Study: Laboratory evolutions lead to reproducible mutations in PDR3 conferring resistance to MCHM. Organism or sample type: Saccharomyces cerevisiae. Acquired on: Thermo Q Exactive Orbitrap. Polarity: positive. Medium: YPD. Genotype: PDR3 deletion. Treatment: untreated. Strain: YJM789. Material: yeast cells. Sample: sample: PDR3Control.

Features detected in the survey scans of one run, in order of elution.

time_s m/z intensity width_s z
201 419.883 5.2e5 4 3
201 568.617 4.4e5 4 3
201 453.554 3.1e5 5 -
201 114.517 2.0e5 25 -
202 243.151 1.9e6 6 2
202 329.834 1.5e6 4 3
202 357.513 1.0e6 4 3
202 162.437 6.0e5 6 -
202 730.015 4.2e5 3 3
202 480.908 4.0e5 4 -
202 193.974 3.9e5 40 -
202 143.598 1.9e5 3 -
202 195.621 1.8e5 4 -
202 472.725 1.7e5 4 -
203 242.617 1.8e6 5 2
203 244.133 9.0e5 5 3
203 358.525 5.7e5 3 3
203 315.486 4.9e5 6 3
203 494.247 3.2e5 3 -
203 83.072 2.5e5 24 -
203 326.486 2.4e5 3 -
203 205.025 1.7e5 37 -
204 328.174 9.5e5 5 3
204 166.114 6.6e5 5 -
204 365.696 5.8e5 4 2
204 473.236 4.8e5 5 3
204 306.155 4.5e5 5 -
204 122.552 3.0e5 7 -
204 491.757 2.6e5 5 -
204 449.541 2.4e5 4 3
204 238.129 1.6e5 3 -
204 138.108 2.0e6 5 -
204 152.111 1.5e6 6 2
204 129.595 4.5e5 5 -
204 259.146 3.5e5 5 -
204 245.143 3.3e5 4 -
204 275.208 2.2e5 3 -
204 193.504 1.5e5 14 -
204 96.961 1.0e5 18 -
205 216.632 4.8e5 5 -
205 202.629 4.0e5 6 -
205 173.627 3.1e5 4 -
205 362.844 2.5e5 3 -
205 283.152 2.5e5 48 -
205 187.629 2.4e5 4 -
205 235.628 2.3e5 6 -
205 202.635 1.8e5 5 -
205 217.794 1.7e5 5 -
205 289.165 1.4e5 35 -
205 177.977 1.3e5 10 -
205 180.622 1.3e5 4 -
205 117.028 1.1e5 6 -
206 158.003 1.1e6 59 -
206 132.036 5.7e5 24 -
206 322.150 3.7e5 5 -
206 207.111 3.7e5 5 -
206 182.112 2.2e5 4 -
206 128.951 2.1e5 38 -
206 202.510 1.8e5 11 -
206 100.511 1.8e5 12 -
206 193.114 1.7e5 4 -
206 127.039 1.5e5 35 -
206 272.998 1.1e5 14 -
206 236.985 9.7e4 15 -
207 100.012 1.5e5 26 -
207 178.108 1.3e5 3 -
207 179.003 1.2e5 9 -
207 301.951 1.1e5 29 -
208 408.188 4.4e5 5 -
208 407.937 4.4e5 5 -
208 377.511 3.3e5 4 -
208 206.619 2.3e5 5 -
208 196.994 1.9e5 29 -
208 188.632 1.9e5 6 -
208 260.124 1.7e5 6 -
208 300.202 9.9e4 12 -
208 125.001 1.2e5 10 -
209 213.614 3.6e5 6 -
209 253.141 3.0e5 5 -
209 407.214 2.2e5 3 -
209 242.125 2.2e5 4 -
209 236.957 1.0e5 10 -
210 94.546 6.4e5 26 -
210 90.009 4.5e5 13 -
210 341.151 2.8e5 4 -
210 604.561 2.4e5 7 -
210 173.030 2.0e5 38 -
210 334.837 1.6e5 4 -
210 242.983 1.5e5 38 -
210 285.168 1.5e5 6 -
210 193.930 1.5e5 30 -
210 197.012 1.2e5 33 -
210 167.020 1.2e5 10 -
210 125.083 1.1e5 38 -
210 199.996 1.1e5 5 -
210 126.055 1.0e5 40 -
211 604.812 3.5e5 8 -
211 447.889 2.6e5 3 -
211 84.045 1.4e5 36 -
211 307.083 1.1e5 6 -
211 266.938 9.6e4 8 -
212 255.461 5.4e5 6 3
212 61.039 3.7e5 4 -
212 336.168 2.1e5 4 -
212 265.975 1.8e5 34 -
212 143.040 1.9e6 27 1
212 608.810 5.9e5 4 -
212 608.559 5.0e5 6 2
212 489.731 3.7e5 10 2
212 139.982 2.9e5 33 -
212 605.062 2.3e5 8 -
212 304.175 2.1e5 6 -
212 418.887 2.0e5 6 -
212 243.102 1.9e5 72 -
212 609.311 1.9e5 6 -
213 652.638 1.9e5 12 -
213 172.996 1.4e5 10 -
213 237.981 1.4e5 39 -
213 122.082 1.3e5 36 -
213 170.981 9.8e4 6 -
214 314.417 2.1e5 6 -
214 86.061 1.8e5 50 -
214 255.157 1.3e5 30 -
214 649.302 1.3e5 4 -
214 243.159 1.1e5 32 -
214 234.132 1.0e5 9 -
214 340.011 8.2e4 7 -
215 238.373 3.1e5 8 -
215 317.495 3.1e5 9 -
215 612.558 2.2e5 7 2
215 102.056 2.0e5 57 -
215 238.624 1.6e5 7 -
216 130.008 4.9e5 51 -
216 306.191 3.1e5 36 -
216 612.809 2.3e5 7 -
216 548.752 2.0e5 7 2
216 160.181 1.8e5 12 -
216 284.472 1.7e5 10 -
216 200.973 8.9e4 5 -
216 176.014 1.4e5 33 -
216 98.009 1.2e5 3 -
217 171.035 6.6e5 44 -
217 285.457 4.2e5 28 -
217 549.003 2.3e5 7 -
217 652.972 2.1e5 11 3
217 176.972 1.9e5 39 -
217 243.027 1.2e5 34 -
217 282.911 9.2e4 11 -
218 146.165 9.1e5 7 -
218 73.587 5.0e5 7 -
218 145.035 3.3e5 37 -
218 251.960 2.4e5 36 -
218 238.928 1.9e5 32 -
218 94.100 1.5e5 8 -
218 159.964 1.2e5 23 -
219 115.076 6.1e5 128 -
219 370.177 4.5e5 6 -
219 489.982 3.7e5 10 -
219 130.967 3.6e5 37 -
219 492.900 3.0e5 6 3
219 129.139 1.9e5 9 -
219 259.154 1.4e5 34 -
219 261.037 1.4e5 38 -
219 412.951 1.4e5 5 -
219 162.002 1.4e5 32 -
219 174.014 9.2e4 6 -
220 369.926 7.6e5 6 2
220 102.014 1.9e5 38 -
220 330.762 9.1e4 6 -
220 125.038 8.0e4 6 -
220 90.056 1.9e6 3 -
220 166.087 9.0e5 4 -
220 234.178 2.3e5 71 -
220 374.677 1.8e5 9 -
220 115.087 1.6e5 14 -
220 311.147 1.4e5 40 -
220 104.071 1.4e5 22 -
220 413.964 1.2e5 10 -
220 214.152 9.1e4 12 -
220 91.007 9.0e4 11 -
220 181.052 8.0e4 6 -
221 106.050 2.4e5 18 -
221 83.072 2.1e5 14 -
221 144.066 1.5e5 46 -
221 193.989 1.4e5 29 -
221 147.077 1.2e5 62 -
221 414.215 1.2e5 4 -
221 217.999 9.2e4 21 -
221 307.083 9.0e4 6 -
221 236.957 6.7e4 6 -
222 373.925 1.8e6 8 2
222 374.176 1.2e6 9 -
222 61.008 8.1e5 14 -
222 498.231 6.5e5 9 3
222 122.543 1.6e5 15 -
222 274.450 1.4e5 13 -
222 217.004 9.7e4 16 -
223 102.038 3.0e5 14 -
223 276.181 3.0e5 57 -
224 102.031 3.3e5 4 -
224 199.133 1.1e5 47 -
224 155.107 1.0e5 7 -
224 115.522 9.6e4 6 -
224 126.542 9.4e4 10 -
224 90.508 5.0e5 6 -
224 236.126 4.6e5 9 3
224 219.970 4.0e5 39 -
224 264.944 3.7e5 31 -
224 378.175 2.5e5 9 -
224 251.950 2.1e5 22 -
224 205.017 1.3e5 36 -
224 248.186 1.3e5 33 -
224 82.053 8.2e4 9 -
225 377.924 3.8e5 6 -
225 156.966 2.5e5 39 -
225 192.004 2.4e5 32 -
225 211.128 2.0e5 8 -
225 248.148 1.3e5 38 -
225 285.965 9.4e4 16 -
225 505.863 9.0e4 18 -
226 210.933 3.7e5 43 -
226 503.563 1.8e5 6 3
226 167.982 1.5e5 35 -
226 75.056 8.6e4 51 -
226 275.185 8.4e4 9 -
226 110.037 8.3e4 14 -
226 83.086 7.2e4 9 -
227 261.170 1.5e6 105 -
227 162.998 1.1e6 39 -
227 162.046 4.1e5 36 -
227 110.017 3.6e5 18 -
227 190.999 1.9e5 26 -
227 246.989 1.5e5 34 -
227 211.004 1.4e5 31 -
227 124.016 8.7e4 12 -
227 277.974 8.3e4 8 -
227 222.113 7.3e4 17 -
228 233.175 1.6e6 123 -
228 273.949 6.0e5 30 -
228 246.398 3.8e5 6 -
228 278.196 2.4e5 37 -
228 151.097 2.1e5 55 -
228 328.195 2.0e5 8 -
228 743.209 1.2e5 6 -
228 137.987 1.2e5 26 -
228 121.072 1.1e5 34 -
228 159.965 1.1e5 14 -
228 209.999 1.1e5 24 -
228 225.988 8.6e4 14 -
228 156.578 7.1e4 6 -
228 167.999 1.5e6 12 -
228 116.525 1.3e6 12 -
228 213.149 5.8e5 70 -
228 181.978 4.0e5 12 -
228 90.009 3.3e5 9 -
228 126.972 2.9e5 13 -
228 276.897 1.2e5 29 -
228 166.983 1.1e5 6 -
228 117.935 9.7e4 17 -
228 117.027 8.0e4 9 -
229 125.530 1.2e6 12 -
229 227.983 1.0e6 67 -
229 117.025 1.8e5 16 -
229 168.999 1.6e5 18 -
229 280.002 1.2e5 18 -
229 126.030 9.8e4 11 -
229 179.015 8.6e4 6 -
230 165.983 6.4e5 20 -
230 140.951 3.1e5 19 -
230 132.035 3.1e5 5 -
230 193.007 1.6e5 22 -
230 199.996 1.3e5 13 -
230 156.508 1.1e5 6 -
230 202.510 1.0e5 7 -
230 98.009 8.7e4 10 -
230 282.911 7.2e4 16 -
230 96.961 7.2e4 9 -
231 218.994 5.3e5 33 -
231 137.038 4.4e5 14 -
231 260.996 3.3e5 40 -
231 294.462 1.6e5 28 -
231 171.025 1.4e5 32 -
231 160.965 1.4e5 39 -
231 177.967 1.4e5 25 -
231 270.954 1.2e5 20 -
231 166.955 1.2e5 23 -
231 299.913 1.0e5 14 -
231 164.995 1.0e5 25 -
231 163.998 8.7e4 21 -
231 184.486 8.1e4 7 -
231 247.154 7.7e4 22 -
232 143.040 2.1e6 18 -
232 199.030 1.2e6 62 1
232 197.993 5.0e5 60 -
232 169.998 2.4e5 33 -
232 304.892 1.6e5 31 -
232 279.954 1.3e5 33 -
232 305.994 1.3e5 30 -
232 279.007 1.3e5 33 -
232 188.998 1.1e5 10 -
232 72.938 9.0e4 8 -
232 110.004 7.7e4 9 -
232 190.993 6.3e5 49 -
232 90.508 5.0e5 10 -
232 94.547 3.1e5 10 -
232 275.974 2.7e5 39 -
232 262.173 2.4e5 74 -
232 90.092 1.8e5 43 -
232 172.997 1.5e5 19 -
232 120.025 1.3e5 14 -
232 181.051 1.2e5 13 -
232 204.025 1.2e5 24 -
232 253.953 1.0e5 18 -
232 180.022 1.0e5 18 -
232 268.001 1.0e5 7 -
232 118.522 1.0e5 15 -
232 193.999 9.9e4 4 -
232 181.989 8.9e4 12 -
232 297.242 8.5e4 23 -
232 176.083 8.1e4 14 -
232 339.035 8.0e4 9 -
232 145.986 7.7e4 5 -
233 83.072 2.9e5 7 -
233 239.390 1.5e5 3 -
233 281.136 1.5e5 37 -
233 100.012 1.1e5 5 -
233 229.144 1.1e5 18 -
233 194.022 9.9e4 11 -
233 182.004 9.5e4 16 -
234 253.963 1.6e5 34 -
234 205.962 1.5e5 34 -
234 315.406 9.4e4 4 -
234 191.962 7.2e4 13 -
235 194.118 5.2e5 39 -
235 196.155 1.3e5 22 -
235 179.126 9.4e4 7 -
235 157.006 8.7e4 12 -
235 103.064 8.0e4 3 -
235 199.976 7.3e4 14 -
235 141.114 6.9e4 6 -
236 354.717 2.5e5 5 -
236 209.946 1.7e5 37 -
236 85.068 1.5e5 14 -
236 234.132 7.1e4 9 -
237 547.400 9.0e5 22 1
237 62.038 5.8e5 137 -
237 342.190 1.6e5 5 -
237 569.381 8.9e4 4 -
237 117.066 6.5e4 37 -
237 100.076 9.3e4 58 -
237 172.153 9.2e4 49 -
238 160.079 9.3e4 14 -
238 403.233 9.1e4 29 -
238 681.483 7.7e4 30 -
238 142.087 7.2e4 19 -
238 125.071 6.9e4 26 -
238 62.061 6.8e4 15 -
238 120.056 6.3e4 14 -
238 232.989 5.6e4 10 -
238 113.071 5.5e4 7 -
239 223.118 7.3e4 32 -
239 295.206 6.6e4 16 -
239 61.027 6.4e4 12 -
239 156.102 5.7e4 6 -
239 565.567 5.4e4 13 -
240 271.227 7.8e4 17 -
240 137.133 6.1e4 6 -
240 160.061 5.7e4 9 -
240 127.112 4.6e4 10 -
241 142.939 5.8e4 9 -
241 139.050 5.3e4 5 -
241 241.144 4.5e4 9 -
241 279.159 8.9e4 30 -
241 229.144 7.9e4 20 -
241 133.086 5.7e4 11 -
241 55.055 3.9e4 6 -
242 101.072 2.0e6 8 -
242 83.071 2.8e5 6 -
242 85.068 1.6e5 3 -
242 171.077 9.3e4 22 -
242 83.040 9.2e4 3 -
242 85.085 6.5e4 16 -
242 113.035 6.1e4 18 -
242 127.087 6.0e4 10 -
242 174.954 4.9e4 5 -
242 286.310 4.6e4 6 -
243 83.050 2.6e5 10 -
243 83.083 1.6e5 12 -
243 69.071 4.5e4 5 -
243 155.118 4.3e4 9 -
244 269.211 5.7e4 18 -
245 143.034 5.7e4 10 -
245 67.030 5.7e4 6 -
245 275.258 1.6e5 26 -
245 375.238 8.3e4 18 -
245 446.254 5.8e4 14 -
245 255.232 5.2e4 13 -
245 145.097 5.1e4 14 -
245 111.081 4.7e4 6 -
246 103.064 8.9e4 34 -
